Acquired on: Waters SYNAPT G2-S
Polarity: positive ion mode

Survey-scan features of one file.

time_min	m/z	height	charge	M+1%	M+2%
6.96	1097.654	8.6e2	-	-	-
6.98	1050.519	1.3e3	-	-	-
6.99	240.232	8.2e3	-	-	-
6.99	221.152	1.7e3	-	-	-
7.02	1037.016	9.5e2	-	-	-
7.02	1036.852	7.7e2	-	-	-
7.04	368.150	2.9e3	-	-	-
7.04	344.152	7.9e2	-	-	-
7.06	179.143	4.0e3	-	-	-
7.06	1181.643	9.3e2	-	-	-
7.06	1101.895	6.5e2	-	-	-
7.06	390.132	6.4e2	-	-	-
7.07	384.115	1.4e3	-	-	-
7.07	308.207	8.5e2	-	-	-
7.07	1040.292	6.6e2	3	126	-
7.07	406.104	4.9e2	-	-	-
7.09	1069.559	3.6e3	1	56	-
7.09	1101.660	1.1e3	-	-	-
7.09	1101.482	7.0e2	-	-	-
7.11	323.181	5.1e2	-	-	-
7.12	1166.013	5.9e2	-	-	-
7.12	263.164	5.1e2	-	-	-
7.16	1039.521	5.0e2	-	-	-
7.16	1100.549	4.2e2	-	-	-
7.16	249.873	4.1e2	-	-	-
7.18	329.172	1.6e3	-	-	-
7.19	376.259	7.9e3	-	-	-
7.19	423.234	7.2e2	-	-	-
7.21	219.138	4.6e2	-	-	-
7.23	439.209	5.0e2	-	-	-
7.26	1040.187	4.1e2	-	-	-
7.29	230.248	9.6e3	-	-	-
7.29	357.167	6.1e2	-	-	-
7.29	1097.780	5.5e2	-	-	-
7.29	397.162	4.4e2	-	-	-
7.31	144.992	6.5e2	-	-	-
7.32	357.211	5.0e2	-	-	-
7.34	357.206	2.2e3	-	-	-
7.36	338.266	1.6e3	-	-	-
7.39	357.170	5.8e2	-	-	-
7.41	279.232	6.3e2	-	-	-
7.41	975.489	5.9e2	1	46	23
7.43	974.496	2.7e3	1	47	17
7.43	336.251	7.2e2	1	32	-
7.48	279.229	4.2e2	-	-	-
7.51	350.254	1.3e3	-	-	-
7.51	674.503	5.1e2	-	-	-
7.51	353.208	4.2e2	-	-	-
7.53	268.263	5.9e3	-	-	-
7.53	337.234	8.0e2	-	-	-
7.53	220.919	4.6e2	-	-	-
7.53	323.160	4.1e2	-	-	-
7.56	149.060	2.1e3	-	-	-
7.56	792.585	5.5e2	-	-	-
7.58	346.310	1.6e3	-	-	-
7.59	435.198	1.9e3	-	-	-
7.59	307.188	1.7e3	1	31	-
7.59	304.299	6.7e2	-	-	-
7.59	323.165	5.3e2	-	-	-
7.64	175.133	7.1e3	-	-	-
7.64	103.075	6.4e3	-	-	-
7.64	518.323	2.5e3	-	-	-
7.64	375.215	1.3e3	-	-	-
7.64	802.395	9.0e2	-	-	-
7.66	125.986	4.8e2	-	-	-
7.70	277.215	5.0e2	-	-	-
7.71	506.321	4.4e2	-	-	-
7.73	374.327	2.0e3	-	-	-
7.75	334.237	8.8e2	-	-	-
7.75	212.238	8.7e2	-	-	-
7.75	732.545	4.7e2	-	-	-
7.76	454.328	4.4e3	-	-	-
7.76	494.324	3.2e3	-	-	-
7.76	242.285	6.9e2	-	-	-
7.78	839.290	2.8e3	-	-	-
7.78	819.364	1.2e3	-	-	-
7.78	818.369	7.2e2	-	-	-
7.83	337.274	1.8e3	-	-	-
7.83	413.138	7.8e2	1	30	-
7.83	321.204	4.2e2	-	-	-
7.84	397.162	6.4e2	-	-	-
7.88	812.450	5.7e2	-	-	-
7.90	568.339	3.2e3	-	-	-
7.90	355.284	9.0e2	-	-	-
7.90	579.293	5.7e2	-	-	-
7.91	482.323	1.2e3	-	-	-
7.91	255.281	4.8e2	-	-	-
7.93	337.273	2.0e3	1	26	-
7.93	516.246	8.2e2	-	-	-
7.95	289.154	3.8e3	-	-	-
7.95	544.335	2.1e3	-	-	-
7.95	184.073	7.0e2	-	-	-
7.96	314.284	1.7e3	-	-	-
7.98	298.346	1.6e3	-	-	-
8.00	279.232	4.8e2	-	-	-
8.00	330.336	4.3e2	-	-	-
8.02	555.292	1.1e3	-	-	-
8.02	413.265	7.3e2	-	-	-
8.02	374.342	6.5e2	-	-	-
8.03	413.135	7.2e2	-	-	-
8.05	212.237	1.1e3	-	-	-
8.05	468.346	9.8e2	-	-	-
8.05	119.085	5.5e2	-	-	-
8.07	296.295	3.2e3	-	-	-
8.07	357.171	6.9e2	-	-	-
8.07	400.361	6.2e2	-	-	-
8.07	812.455	5.6e2	-	-	-
8.11	381.110	3.0e3	1	17	-
8.11	163.076	1.4e3	-	-	-
8.11	105.034	9.5e2	-	-	-
8.13	608.403	4.2e3	-	-	-
8.13	577.204	1.6e3	-	-	-
8.13	561.229	1.6e3	-	-	-
8.13	351.193	8.0e2	-	-	-
8.13	565.394	6.5e2	-	-	-
8.13	777.551	4.5e2	-	-	-
8.15	314.342	2.6e3	-	-	-
8.15	335.220	1.7e3	1	18	-
8.15	820.561	1.3e3	1	44	15
8.15	572.436	1.2e3	-	-	-
8.15	672.414	8.9e2	-	-	-
8.15	282.280	5.6e2	-	-	-
8.16	437.206	9.8e3	-	-	-
8.16	240.269	7.8e3	-	-	-
8.16	299.162	5.9e3	-	-	-
8.16	429.282	2.1e3	1	22	-
8.16	440.358	1.3e3	-	-	-
8.16	484.383	1.2e3	-	-	-
8.16	313.274	1.1e3	-	-	-
8.16	313.235	1.0e3	-	-	-
8.16	385.256	6.4e2	-	-	-
8.16	865.596	4.3e2	-	-	-
8.16	864.588	4.2e2	-	-	-
8.18	688.484	8.2e3	1	41	8
8.18	732.510	5.1e3	1	42	9
8.18	776.536	2.8e3	1	42	10
8.18	283.264	2.5e3	-	-	-
8.18	507.184	1.0e3	-	-	-
8.18	225.112	9.0e2	-	-	-
8.18	753.437	5.4e2	1	53	-
8.20	505.183	7.8e3	-	-	-
8.20	473.308	6.7e3	1	11	-
8.20	395.207	4.4e3	1	22	-
8.20	489.283	3.4e3	-	-	-
8.20	451.325	2.5e3	1	28	-
8.20	665.387	1.7e3	1	25	-
8.20	149.023	1.6e3	-	-	-
8.20	474.309	1.3e3	-	-	-
8.20	709.413	1.2e3	1	35	-
8.20	649.411	1.0e3	1	50	-
8.20	467.226	9.0e2	-	-	-
8.20	445.255	8.8e2	-	-	-
8.20	820.568	7.9e2	1	72	24
8.22	556.405	9.9e3	1	26	6
8.22	495.352	9.2e3	-	-	-
8.22	533.308	6.2e3	1	24	9
8.22	512.378	4.4e3	1	30	-
8.22	227.201	4.2e3	1	18	-
8.22	583.404	3.3e3	1	27	10
8.22	286.311	3.3e3	1	23	-
8.22	621.361	2.1e3	1	42	21
8.22	671.454	8.2e2	1	33	-
8.22	277.215	8.2e2	-	-	-
8.22	693.437	6.5e2	1	45	-
8.22	584.414	5.6e2	1	57	-
8.22	978.381	5.0e2	-	-	-
8.22	389.292	4.3e2	-	-	-
8.23	539.378	7.2e3	1	21	3
8.23	561.361	6.6e3	1	35	7
8.23	577.334	4.5e3	1	28	12
8.23	605.386	2.0e3	1	40	-
8.23	627.431	1.4e3	1	31	-
8.25	962.416	7.4e2	1	62	-
8.25	606.387	6.8e2	-	-	-
8.27	372.347	7.1e3	1	27	-
8.27	400.342	1.8e3	1	35	-
8.27	283.264	1.4e3	-	-	-
8.28	301.141	6.7e3	-	-	-
8.28	812.442	1.7e3	-	-	-
8.32	304.300	3.1e3	1	17	-
8.32	544.337	2.3e3	-	-	-
8.32	320.257	1.3e3	-	-	-
8.34	428.373	1.3e3	1	22	-
8.34	813.445	6.7e2	-	-	-
8.34	445.267	4.6e2	1	48	-
8.36	504.342	3.7e3	1	28	-
8.36	279.232	9.7e2	-	-	-
8.36	104.107	8.8e2	-	-	-
8.36	240.270	5.6e2	-	-	-
8.36	319.225	4.9e2	-	-	-
8.36	337.277	4.1e2	-	-	-
8.38	378.262	7.7e2	-	-	-
8.40	416.373	1.5e3	-	-	-
8.42	358.368	2.9e3	-	-	-
8.42	658.473	1.6e3	-	-	-
8.43	582.376	7.1e3	1	31	-
8.43	570.421	3.4e3	-	-	-
8.45	542.428	5.1e2	-	-	-
8.47	508.375	7.2e3	-	-	-
8.47	227.201	4.7e3	1	21	-
8.47	355.245	2.3e3	-	-	-
8.47	283.225	2.2e3	-	-	-
8.47	228.233	1.7e3	-	-	-
8.47	369.384	1.0e3	-	-	-
8.47	371.219	6.0e2	-	-	-
8.48	510.354	1.9e3	-	-	-
8.48	598.087	1.3e3	-	-	-
8.48	722.504	1.2e3	1	27	-
8.48	593.130	7.8e2	-	-	-
8.48	766.528	6.7e2	-	-	-
8.48	730.492	4.4e2	1	63	-
8.50	634.452	2.0e3	-	-	-
8.50	678.480	1.7e3	1	43	-
8.50	686.469	7.1e2	-	-	-
8.52	590.426	3.3e3	1	28	-
8.52	313.214	1.7e3	1	15	-
8.52	329.189	7.1e2	-	-	-
8.52	291.230	6.2e2	-	-	-
8.54	546.400	3.2e3	1	35	-
8.54	502.374	3.0e3	1	37	-
8.54	485.347	6.5e2	-	-	-
8.54	479.275	4.7e2	-	-	-
8.54	554.389	4.2e2	-	-	-
8.55	331.224	2.5e3	1	25	-
8.55	375.250	1.4e3	-	-	-
8.55	458.347	1.4e3	1	31	-
8.55	441.322	1.3e3	-	-	-
8.55	397.296	1.3e3	-	-	-
8.55	391.225	8.1e2	-	-	-
8.55	227.128	7.0e2	-	-	-
8.55	271.153	5.9e2	-	-	-
8.55	347.199	5.5e2	-	-	-
8.55	416.373	4.7e2	-	-	-
8.55	414.320	4.1e2	-	-	-
8.57	566.382	9.1e3	1	32	4
8.57	623.411	1.2e3	-	-	-
8.57	588.364	6.7e2	1	32	-
8.57	814.564	5.1e2	1	58	-
8.57	313.273	5.1e2	-	-	-
8.59	282.279	1.0e3	-	-	-
8.59	526.388	4.9e2	-	-	-
8.60	311.295	1.6e3	1	20	-
8.60	309.205	7.4e2	-	-	-
8.60	311.128	4.8e2	-	-	-
8.60	529.378	4.8e2	-	-	-
8.63	363.251	2.1e3	-	-	-
8.63	379.224	1.1e3	-	-	-
8.65	524.370	2.8e3	-	-	-
8.65	350.267	2.2e3	-	-	-
8.65	428.373	1.0e3	-	-	-
8.65	366.239	9.7e2	-	-	-
8.65	369.348	9.4e2	-	-	-
8.65	485.356	5.2e2	-	-	-
8.67	312.363	7.3e3	1	23	-
8.67	400.379	3.9e3	1	31	-
8.67	658.508	1.2e3	-	-	-
8.67	592.398	1.1e3	1	34	-
8.67	413.269	4.2e2	-	-	-
8.68	297.241	2.5e3	-	-	-
8.68	820.597	6.9e2	-	-	-
8.68	602.428	4.4e2	-	-	-
8.70	732.546	2.5e3	1	42	-
8.70	228.233	1.0e3	-	-	-
8.70	790.588	5.4e2	1	53	-
8.72	688.520	3.7e3	1	34	-
8.72	305.245	5.7e2	-	-	-
8.72	669.503	5.5e2	-	-	-
8.74	600.467	5.3e3	1	47	-
8.74	644.494	4.8e3	1	34	-
8.75	672.524	1.3e3	1	53	-
8.75	489.284	4.5e2	-	-	-
8.77	451.363	5.6e3	-	-	-
8.77	546.353	2.3e3	1	47	-
8.77	495.389	2.3e3	-	-	-
8.77	526.378	1.9e3	-	-	-
8.77	737.264	1.1e3	1	28	-
8.77	571.461	9.3e2	-	-	-
8.77	383.363	6.7e2	-	-	-
8.79	297.240	8.4e3	1	15	-
8.79	424.363	7.0e3	-	-	-
8.79	341.266	5.5e3	-	-	-
8.79	357.240	3.2e3	-	-	-
8.79	151.097	3.0e3	-	-	-
8.79	385.292	1.8e3	-	-	-
8.79	133.086	1.6e3	-	-	-
8.79	195.123	1.4e3	-	-	-
8.79	445.291	1.1e3	-	-	-
8.79	239.150	8.2e2	-	-	-
8.79	465.378	8.0e2	-	-	-
8.79	177.113	7.8e2	-	-	-
8.79	355.282	6.9e2	-	-	-
8.79	574.395	5.5e2	-	-	-
8.80	702.534	9.9e2	-	-	-
8.80	530.367	7.0e2	-	-	-
8.82	367.246	1.1e3	-	-	-
8.82	399.214	6.1e2	-	-	-
8.84	527.439	7.3e2	-	-	-
8.84	486.342	6.4e2	-	-	-
8.87	842.584	6.7e2	-	-	-
8.90	388.394	9.7e3	1	30	-
8.90	427.245	1.7e3	-	-	-
8.90	443.220	1.2e3	-	-	-
8.90	377.265	9.2e2	-	-	-
8.90	429.261	9.1e2	-	-	-
8.90	754.527	9.1e2	-	-	-
8.90	710.507	6.4e2	-	-	-
8.90	337.275	5.5e2	-	-	-
8.90	445.238	5.0e2	-	-	-
8.92	730.565	1.4e3	1	52	-
8.92	470.349	4.8e2	-	-	-
8.92	473.312	4.5e2	-	-	-
8.94	311.256	7.3e3	1	17	-
8.94	812.571	7.2e2	-	-	-
8.94	878.643	6.5e2	-	-	-
8.94	839.289	5.9e2	-	-	-
8.94	313.181	5.3e2	-	-	-
8.94	666.478	4.9e2	-	-	-
8.95	510.392	2.1e3	-	-	-
8.95	834.616	1.4e3	-	-	-
8.95	768.546	8.3e2	1	51	-
8.95	133.064	4.8e2	-	-	-
8.95	882.697	4.6e2	-	-	-
8.95	680.485	4.3e2	-	-	-
8.95	584.476	4.1e2	-	-	-
8.97	746.562	1.9e3	1	29	-
8.97	790.589	1.8e3	1	40	-
8.97	680.495	1.4e3	1	29	-
8.97	724.521	9.9e2	1	54	-
8.97	636.469	9.1e2	1	46	-
8.97	553.368	6.2e2	-	-	-
8.99	702.536	2.9e3	1	41	10
8.99	327.229	1.1e3	-	-	-
8.99	577.336	5.8e2	-	-	-
8.99	657.398	5.3e2	-	-	-
8.99	592.440	5.1e2	-	-	-
8.99	682.504	4.8e2	1	52	-
8.99	425.409	4.7e2	-	-	-
9.00	658.510	4.6e3	1	28	-
9.00	397.379	2.0e3	-	-	-
9.00	427.244	1.3e3	1	28	-
9.00	578.435	6.8e2	-	-	-
9.00	371.127	4.9e2	-	-	-
9.02	614.484	4.6e3	1	31	-
9.02	256.264	4.4e3	-	-	-
9.02	457.275	5.6e2	-	-	-
9.02	638.384	5.1e2	-	-	-
9.02	663.464	4.3e2	-	-	-
9.04	526.431	8.1e3	1	33	-
9.04	570.457	5.4e3	1	31	-
9.04	340.394	2.1e3	-	-	-
9.04	865.677	6.5e2	1	39	-
9.04	776.537	5.5e2	-	-	-
9.04	550.414	5.2e2	-	-	-
9.04	350.260	4.1e2	-	-	-
9.06	482.404	8.4e3	1	31	-
9.06	421.352	8.3e3	1	32	-
9.06	377.326	8.1e3	1	22	-
9.06	438.379	5.5e3	1	20	-
9.06	465.378	2.8e3	1	35	-
9.06	355.283	2.0e3	-	-	-
9.06	443.335	8.4e2	-	-	-
9.06	445.266	7.5e2	-	-	-
9.06	415.282	7.4e2	-	-	-
9.06	503.334	6.5e2	-	-	-
9.06	391.282	6.0e2	-	-	-
9.06	394.353	5.5e2	-	-	-
9.06	258.281	5.4e2	-	-	-
9.06	882.684	4.4e2	-	-	-
9.06	308.207	4.2e2	-	-	-
9.07	333.300	1.8e3	-	-	-
9.07	371.256	1.2e3	-	-	-
9.07	171.138	1.2e3	-	-	-
9.07	441.261	1.0e3	-	-	-
9.07	453.260	7.7e2	-	-	-
9.07	489.288	7.3e2	-	-	-
9.09	270.279	6.6e3	-	-	-
9.09	480.329	7.4e2	-	-	-
9.09	789.628	4.4e2	-	-	-
9.11	864.675	1.4e3	-	-	-
9.11	788.607	1.1e3	-	-	-
9.11	282.280	1.0e3	-	-	-
9.11	484.253	7.1e2	-	-	-
9.11	350.254	6.3e2	-	-	-
9.11	236.169	5.8e2	-	-	-
9.11	386.400	4.9e2	-	-	-
9.11	240.233	4.4e2	-	-	-
9.11	517.332	4.2e2	-	-	-
9.12	814.573	4.0e3	1	60	23
9.12	818.605	2.1e3	1	32	17
9.12	830.552	1.5e3	1	38	-
9.12	459.178	1.5e3	-	-	-
9.12	443.204	1.4e3	-	-	-
9.12	415.153	1.2e3	-	-	-
9.12	838.660	9.1e2	1	51	-
9.12	487.231	8.1e2	-	-	-
9.12	327.253	7.6e2	-	-	-
9.12	495.351	6.8e2	-	-	-
9.12	510.401	5.3e2	-	-	-
9.12	399.178	5.1e2	-	-	-
9.12	608.380	4.4e2	-	-	-
